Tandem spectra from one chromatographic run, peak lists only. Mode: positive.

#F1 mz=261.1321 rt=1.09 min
261.130 (100), 123.080 (10), 109.066 (8), 259.114 (8), 84.045 (7), 121.103 (7), 91.056 (6), 113.061 (6), 173.050 (5), 110.031 (5), 86.098 (5), 84.961 (5), 122.072 (5), 181.051 (5), 155.034 (4), 84.081 (4), 70.065 (4), 132.104 (4)

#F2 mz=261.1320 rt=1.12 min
261.131 (100), 86.097 (13), 84.044 (12), 123.081 (11), 157.018 (8), 169.083 (8), 109.066 (7), 121.100 (6), 95.086 (5), 101.061 (5), 259.120 (4), 107.089 (4), 84.960 (4), 163.116 (4), 131.002 (4), 189.088 (4), 177.982 (4)

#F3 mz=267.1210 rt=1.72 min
120.081 (100), 267.121 (25), 209.078 (21), 163.114 (18), 103.055 (18), 179.104 (16), 121.084 (15), 123.080 (14), 95.085 (8), 181.020 (8), 226.044 (7), 123.044 (7), 191.110 (7), 137.096 (7), 177.006 (6), 157.098 (6), 153.049 (5)

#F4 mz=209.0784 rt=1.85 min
162.056 (100), 144.045 (35), 116.050 (17), 134.061 (14), 163.057 (7), 148.040 (5), 145.049 (5), 92.050 (3), 149.059 (3), 91.054 (3), 117.051 (3), 105.034 (3), 121.065 (3), 89.040 (2), 176.982 (2), 119.084 (2), 147.118 (2), 151.076 (2)

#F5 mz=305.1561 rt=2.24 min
305.156 (100), 137.060 (42), 249.110 (8), 139.008 (7), 123.081 (7), 189.044 (6), 138.062 (6), 303.148 (6), 176.075 (5), 247.091 (5), 84.082 (5)

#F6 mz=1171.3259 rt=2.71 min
1171.327 (100), 1055.314 (11), 968.276 (8), 214.072 (7), 625.208 (5)

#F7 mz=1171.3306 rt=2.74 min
1171.328 (100), 1055.311 (15), 968.287 (8), 1056.324 (7), 362.062 (5), 547.138 (5)

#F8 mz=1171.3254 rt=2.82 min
1171.328 (100), 1055.318 (10), 548.142 (7), 838.267 (7), 1056.321 (6), 214.073 (5), 138.055 (5), 969.302 (5), 547.150 (4), 895.244 (4), 625.205 (4), 630.205 (3), 968.303 (3), 828.283 (3), 1057.313 (3), 569.121 (3), 925.316 (2), 204.052 (2), 362.075 (2), 992.277 (2), 839.279 (2)

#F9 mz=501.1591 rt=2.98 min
501.159 (100), 174.970 (13), 129.102 (8), 192.066 (7), 283.153 (7), 84.083 (6), 136.077 (5), 165.059 (5), 267.118 (5), 251.127 (5), 187.075 (4), 201.009 (4), 317.091 (4), 311.152 (4), 253.114 (4), 111.048 (3), 419.194 (3), 210.108 (3), 195.110 (3), 209.080 (3), 254.911 (3), 269.138 (3), 226.991 (3), 283.042 (3), 127.041 (3), 163.017 (3), 258.080 (3), 182.090 (3), 182.998 (3), 197.134 (3)

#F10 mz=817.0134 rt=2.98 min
419.004 (100), 421.001 (79), 422.998 (20), 420.008 (12), 422.004 (11), 221.020 (8), 238.985 (8), 240.984 (4), 223.017 (3), 424.001 (2), 424.998 (1), 242.978 (1)

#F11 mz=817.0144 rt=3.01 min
419.004 (100), 421.001 (92), 422.998 (21), 420.008 (14), 422.005 (11), 238.985 (10), 221.018 (10), 240.981 (7), 223.019 (3), 423.997 (2), 424.998 (2), 203.009 (2), 308.999 (1), 163.017 (1), 277.008 (1)

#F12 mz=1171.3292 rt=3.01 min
1171.328 (100), 1055.318 (12), 214.068 (8), 204.049 (6), 362.073 (6), 1056.311 (5), 838.244 (5), 547.145 (4), 906.281 (4), 625.210 (3), 968.281 (3), 138.054 (3), 1057.325 (3), 779.238 (3), 924.286 (3), 549.150 (3), 504.114 (3), 363.082 (2), 1058.326 (2), 344.101 (2), 896.244 (2), 411.855 (2), 205.061 (2), 569.121 (2), 168.062 (2), 548.150 (2)

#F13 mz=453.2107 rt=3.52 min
451.215 (100), 393.211 (29), 453.213 (11), 394.210 (6), 129.103 (4), 267.118 (3), 86.096 (2), 200.139 (2), 295.135 (2), 267.158 (2), 136.077 (1), 308.165 (1), 395.213 (1), 197.129 (1), 130.086 (1), 217.078 (1), 277.121 (1), 271.115 (1), 84.082 (1), 301.128 (1)

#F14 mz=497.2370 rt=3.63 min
497.235 (100), 495.242 (62), 437.241 (8), 251.127 (5), 267.119 (4), 267.154 (4), 438.238 (3), 86.096 (3), 120.081 (3), 84.081 (2), 129.101 (2), 187.107 (2), 281.136 (2), 237.109 (2), 182.083 (2), 215.139 (2), 295.152 (2), 156.076 (2), 110.070 (2), 352.163 (2), 235.108 (2), 297.132 (2), 136.078 (2), 348.192 (1), 211.094 (1), 249.115 (1), 283.110 (1), 253.140 (1), 329.157 (1), 309.129 (1), 180.109 (1), 240.140 (1), 116.069 (1), 427.267 (1), 421.185 (1), 130.086 (1)

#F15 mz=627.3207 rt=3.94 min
627.321 (100), 569.314 (6), 624.037 (3), 164.072 (2), 570.317 (2), 180.101 (2), 182.083 (2), 307.155 (1), 245.114 (1), 209.081 (1), 625.041 (1), 270.178 (1), 625.318 (1), 323.143 (1), 341.160 (1), 347.154 (1), 329.150 (1), 357.154 (1), 381.182 (1), 171.115 (1), 86.098 (1), 237.111 (1), 181.082 (1), 255.119 (1)

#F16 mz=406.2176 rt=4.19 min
406.217 (100), 403.711 (9), 89.060 (8), 133.086 (8), 233.074 (5), 177.113 (4), 403.208 (4), 404.211 (3), 277.097 (3), 189.045 (2), 234.079 (2), 207.054 (2), 251.078 (2), 144.078 (2), 218.097 (1), 174.074 (1), 221.135 (1), 240.113 (1), 381.697 (1), 180.101 (1), 163.027 (1), 287.144 (1), 166.088 (1), 381.195 (1), 321.122 (1), 190.047 (1), 161.064 (1), 261.128 (1), 278.104 (1), 252.085 (1), 196.088 (1), 391.197 (1)

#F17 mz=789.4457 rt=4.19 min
789.445 (100)

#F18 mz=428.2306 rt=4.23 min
428.230 (100), 133.086 (7), 89.060 (7), 425.221 (7), 425.723 (6), 177.112 (4), 233.071 (3), 277.096 (3), 426.223 (2), 144.078 (2), 251.081 (2), 207.054 (2), 403.209 (1), 321.121 (1), 218.099 (1), 189.043 (1), 403.713 (1), 166.089 (1), 240.111 (1), 221.137 (1), 365.153 (1), 161.068 (1), 134.089 (1), 180.104 (1), 174.073 (1), 262.125 (1), 426.725 (1), 120.048 (1), 196.087 (1), 145.019 (1)

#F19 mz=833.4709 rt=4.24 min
833.471 (100), 133.086 (1)

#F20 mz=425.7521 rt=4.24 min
133.086 (100), 89.060 (92), 177.112 (48), 277.095 (41), 233.070 (36), 403.206 (30), 251.082 (25), 144.077 (21), 180.103 (20), 221.137 (19), 218.099 (18), 240.113 (18), 196.086 (17), 189.044 (15), 207.055 (15), 403.710 (15), 365.150 (13), 174.073 (11), 163.029 (11), 131.071 (10), 321.123 (9), 262.124 (9), 284.140 (8), 303.118 (8), 181.105 (8), 166.088 (8), 423.236 (7), 161.065 (7), 331.174 (7)

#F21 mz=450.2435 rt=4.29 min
450.243 (100), 447.233 (9), 447.738 (6), 133.086 (6), 89.060 (5), 177.112 (3), 448.236 (2), 144.076 (2), 425.222 (2), 166.090 (2), 233.069 (1), 277.094 (1), 251.080 (1), 240.111 (1), 221.140 (1), 425.720 (1), 218.098 (1), 321.121 (1), 196.086 (1), 189.042 (1), 262.126 (1), 207.055 (1)

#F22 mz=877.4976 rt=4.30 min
877.498 (100), 133.086 (1), 180.099 (1)

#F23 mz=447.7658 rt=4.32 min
89.060 (100), 133.086 (97), 177.112 (57), 180.103 (42), 233.075 (33), 103.039 (31), 123.041 (25), 126.091 (23), 251.078 (23), 240.113 (23), 277.098 (23), 178.117 (21), 196.087 (19), 189.043 (18), 303.119 (16), 166.089 (16), 134.089 (15), 181.088 (15), 290.097 (15), 177.086 (14), 207.034 (14), 425.222 (14), 120.082 (14), 139.010 (13), 111.080 (13), 262.128 (13), 235.136 (12), 263.125 (12), 221.138 (12), 79.053 (12), 269.103 (12)

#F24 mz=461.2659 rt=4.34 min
133.086 (100), 89.060 (86), 177.112 (55), 180.103 (17), 144.078 (16), 221.143 (12), 134.090 (11), 124.080 (11), 458.288 (9), 102.068 (8), 435.221 (8), 414.299 (7), 166.088 (7), 80.056 (6), 131.071 (5), 87.044 (5), 233.083 (5), 459.294 (5), 391.201 (5), 305.157 (5), 73.029 (5), 419.219 (5), 261.131 (4), 146.095 (4), 90.065 (4), 255.121 (4), 287.145 (4), 199.096 (4), 137.054 (4)

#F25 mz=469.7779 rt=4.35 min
89.060 (100), 133.086 (94), 177.113 (85), 144.077 (44), 233.072 (39), 447.097 (37), 166.089 (34), 267.121 (28), 447.235 (26), 345.180 (22), 189.042 (20), 467.266 (19), 277.095 (19), 180.101 (18), 209.080 (18), 262.126 (18), 251.080 (16), 196.086 (15), 221.139 (14), 240.114 (14), 435.106 (14), 447.737 (14), 156.078 (13), 110.070 (13), 429.084 (12), 468.255 (12), 283.110 (12), 344.172 (12), 249.113 (11)

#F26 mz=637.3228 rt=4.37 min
344.173 (100), 637.323 (39), 343.166 (35), 345.176 (21), 469.256 (18), 512.239 (15), 470.262 (6), 633.841 (5), 634.341 (5), 513.243 (5), 346.179 (3), 510.221 (3), 468.248 (2), 271.145 (2), 329.154 (2), 333.063 (1), 635.304 (1), 634.840 (1)

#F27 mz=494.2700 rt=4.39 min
494.269 (100), 491.259 (5), 177.112 (4), 133.085 (3), 89.060 (3), 180.102 (3), 491.762 (3), 144.077 (2), 123.041 (1), 492.258 (1), 166.088 (1), 267.118 (1), 271.115 (1), 126.092 (1), 197.080 (1), 277.096 (1), 221.139 (1), 251.082 (1), 492.765 (1), 218.098 (1), 195.111 (1), 206.079 (1), 123.082 (1), 225.068 (1), 265.103 (1), 279.111 (1), 233.070 (1), 253.138 (1), 325.178 (1), 122.066 (1), 255.126 (1)

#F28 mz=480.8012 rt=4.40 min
133.086 (100), 89.060 (80), 177.111 (54), 144.076 (33), 180.103 (32), 479.242 (21), 251.126 (16), 166.089 (15), 267.119 (10), 217.082 (10), 249.116 (10), 102.069 (9), 123.080 (9), 243.115 (8), 209.079 (8), 239.087 (8), 179.104 (8), 347.167 (8), 291.116 (8), 265.105 (8), 125.059 (7), 151.074 (7), 359.193 (7), 245.164 (7), 306.141 (7), 168.106 (7), 357.179 (7), 223.097 (6), 355.215 (6), 295.150 (6), 95.083 (6), 181.107 (6), 211.097 (6), 279.120 (6), 297.155 (6), 269.133 (6)

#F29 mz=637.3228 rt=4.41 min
344.173 (100), 637.323 (40), 343.165 (33), 345.177 (21), 469.256 (19), 633.842 (16), 634.338 (13), 512.237 (13), 180.101 (8), 89.061 (6), 510.220 (5), 329.153 (5), 470.259 (5), 321.129 (5), 133.085 (4), 123.042 (4), 209.081 (4), 335.182 (4), 323.149 (4), 513.240 (4), 267.121 (3), 635.321 (3), 283.109 (3), 168.101 (3), 367.181 (3), 337.162 (3), 396.172 (3), 137.058 (3), 346.183 (3), 634.841 (3), 351.214 (3), 126.092 (3), 147.116 (3), 353.189 (2), 197.078 (2), 308.199 (2)

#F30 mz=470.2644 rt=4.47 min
345.181 (100), 470.264 (53), 346.184 (22), 166.086 (10), 344.173 (8), 180.101 (6), 126.091 (5), 285.159 (5), 272.152 (3), 347.187 (3), 83.086 (3), 194.082 (2), 178.086 (2), 303.171 (2), 271.145 (2), 156.076 (2), 286.162 (2), 468.308 (2), 267.119 (2), 301.155 (2), 110.071 (1), 327.171 (1), 167.090 (1), 209.078 (1), 330.158 (1), 273.155 (1), 124.076 (1), 181.084 (1)

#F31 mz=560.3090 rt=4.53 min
560.307 (100), 123.042 (13), 180.102 (11), 181.086 (8), 209.077 (8), 168.101 (7), 197.078 (7), 267.117 (7), 166.090 (7), 126.090 (6), 133.086 (6), 137.057 (6), 557.289 (6), 558.296 (6), 89.062 (6), 237.112 (5), 325.160 (5), 265.106 (5), 297.129 (5), 225.079 (4), 293.132 (4), 255.124 (4), 355.163 (4), 109.064 (4), 223.097 (4), 217.123 (4), 341.150 (4), 249.090 (4), 253.103 (4), 253.151 (4), 313.108 (4), 281.141 (4), 295.108 (4), 339.129 (3), 181.051 (3), 229.156 (3)

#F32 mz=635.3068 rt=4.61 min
510.223 (100), 511.224 (33), 635.305 (29), 343.128 (25), 180.103 (14), 512.226 (8), 344.127 (7), 197.081 (6), 329.156 (5), 345.149 (5), 209.078 (5), 137.057 (4), 344.172 (4), 327.178 (4), 337.163 (4), 633.308 (4), 345.178 (4), 271.107 (3), 223.098 (3), 295.151 (3), 349.192 (3), 211.094 (3), 283.119 (3), 397.184 (3), 295.116 (3), 129.103 (3), 123.080 (3), 363.170 (3), 149.055 (3), 267.170 (3), 323.143 (3), 347.185 (3), 415.191 (3), 181.103 (3), 307.144 (3), 365.191 (3)

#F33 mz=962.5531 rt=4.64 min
481.279 (100), 375.253 (84), 445.258 (76), 315.232 (51), 387.217 (43), 369.206 (30), 427.248 (30), 482.282 (29), 403.248 (25), 385.237 (24), 405.227 (24), 463.269 (22), 357.242 (22), 446.261 (20), 376.256 (19), 409.237 (19), 327.196 (18), 345.206 (14), 339.231 (14), 367.227 (13), 303.159 (12), 351.195 (11), 316.236 (11), 388.220 (10), 309.184 (10), 428.251 (8), 464.272 (7), 370.210 (7), 341.212 (7), 404.251 (7), 386.241 (6), 233.153 (6), 483.284 (6), 323.201 (6), 349.217 (6), 315.197 (6)

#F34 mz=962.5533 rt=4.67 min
375.252 (100), 481.278 (92), 445.258 (91), 387.218 (59), 315.231 (47), 427.246 (39), 617.327 (36), 369.205 (35), 403.247 (34), 385.234 (31), 463.269 (26), 482.282 (23), 405.228 (22), 446.264 (21), 376.253 (20), 351.197 (19), 345.207 (18), 367.225 (18), 327.192 (17), 357.241 (16), 303.160 (16), 409.238 (14), 309.187 (13), 339.233 (13), 633.296 (13), 386.238 (12), 391.223 (12), 388.222 (12), 595.341 (12), 325.217 (11), 297.187 (11), 428.250 (10), 483.286 (10), 349.218 (10), 399.250 (10), 447.266 (9)

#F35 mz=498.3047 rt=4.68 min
180.102 (100), 209.078 (84), 184.071 (79), 375.251 (70), 315.232 (66), 126.091 (60), 369.208 (53), 339.234 (52), 403.246 (49), 325.217 (46), 445.255 (44), 159.117 (44), 267.120 (43), 195.099 (42), 166.085 (40), 123.038 (39), 153.092 (39), 265.149 (39), 326.159 (39), 237.109 (38), 171.115 (36), 187.148 (36), 173.132 (36), 168.103 (35), 139.074 (35), 323.205 (35), 295.154 (35), 385.235 (34), 398.340 (34), 416.350 (33), 243.136 (33), 253.134 (33), 281.188 (31), 251.126 (31), 387.221 (30), 199.149 (30)

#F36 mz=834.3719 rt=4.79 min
180.102 (100), 530.195 (18), 181.106 (13), 305.186 (12), 531.196 (5), 126.093 (2), 532.194 (2), 306.190 (2), 405.113 (1)

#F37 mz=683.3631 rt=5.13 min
266.102 (100), 303.171 (37), 194.118 (36), 204.102 (22), 319.201 (20), 267.106 (14), 391.185 (14), 220.099 (14), 180.102 (9), 192.103 (9), 268.116 (9), 126.092 (9), 304.173 (8), 197.077 (7), 595.348 (7), 470.266 (6), 345.181 (6), 168.105 (6), 176.106 (6), 137.059 (5), 223.094 (4), 385.183 (4), 320.202 (4), 237.111 (4), 209.079 (4), 211.095 (4), 205.105 (4), 681.321 (4), 389.173 (4), 425.213 (4), 323.149 (3), 181.084 (3), 123.042 (3), 397.186 (3), 337.167 (3), 494.266 (3)

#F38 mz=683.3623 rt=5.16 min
266.102 (100), 194.116 (39), 303.170 (34), 319.200 (28), 391.185 (17), 192.103 (13), 267.107 (11), 204.101 (11), 220.097 (10), 123.044 (8), 304.173 (8), 181.086 (7), 180.101 (7), 329.173 (6), 195.124 (6), 197.076 (5), 320.208 (5), 325.165 (5), 293.185 (5), 341.159 (5), 681.351 (5), 339.143 (5), 470.264 (5), 222.113 (5), 309.166 (5), 209.078 (4), 393.194 (4), 345.180 (4), 392.189 (4), 137.058 (4), 255.121 (4), 381.188 (4), 365.152 (4), 237.113 (4), 193.085 (4), 221.101 (3)

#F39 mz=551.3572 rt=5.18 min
426.275 (100), 301.190 (62), 551.359 (46), 300.183 (30), 427.278 (27), 299.175 (13), 549.341 (10), 302.195 (8), 425.265 (7), 180.101 (6), 137.057 (5), 126.091 (5), 424.260 (5), 353.229 (5), 123.043 (4), 261.110 (4), 309.168 (4), 197.080 (4), 109.065 (3), 549.274 (3), 179.067 (3), 255.119 (3), 193.086 (3), 183.061 (3), 428.283 (3), 388.286 (3), 267.125 (3), 195.102 (2), 281.138 (2), 303.168 (2), 221.111 (2), 295.145 (2), 293.133 (2), 211.097 (2), 323.142 (2), 235.091 (2)

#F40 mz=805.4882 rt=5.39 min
180.102 (100), 513.310 (80), 305.188 (47), 514.311 (32), 209.130 (25), 148.112 (19), 388.224 (16), 501.306 (14), 177.114 (13), 123.042 (8), 188.102 (7), 144.078 (7), 181.105 (7), 89.060 (7), 221.140 (6), 389.223 (6), 197.077 (6), 209.080 (6), 137.062 (6), 165.139 (6), 502.311 (5), 803.441 (5), 293.183 (5), 255.120 (5), 210.121 (5), 802.442 (5), 677.351 (5), 133.086 (5), 155.104 (4), 306.191 (4), 385.181 (4), 97.066 (4), 146.095 (4), 166.090 (4), 181.083 (4), 113.061 (4)

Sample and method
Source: Homo sapiens
Instrument: maXis
Sample: method: C18 RP-UHPLC, positive ESI, Bruker maXis Impact HD; material: feces (swab extract); extract: 90% ethanol, resuspended in 50% methanol
Dataset: feeding study
Repository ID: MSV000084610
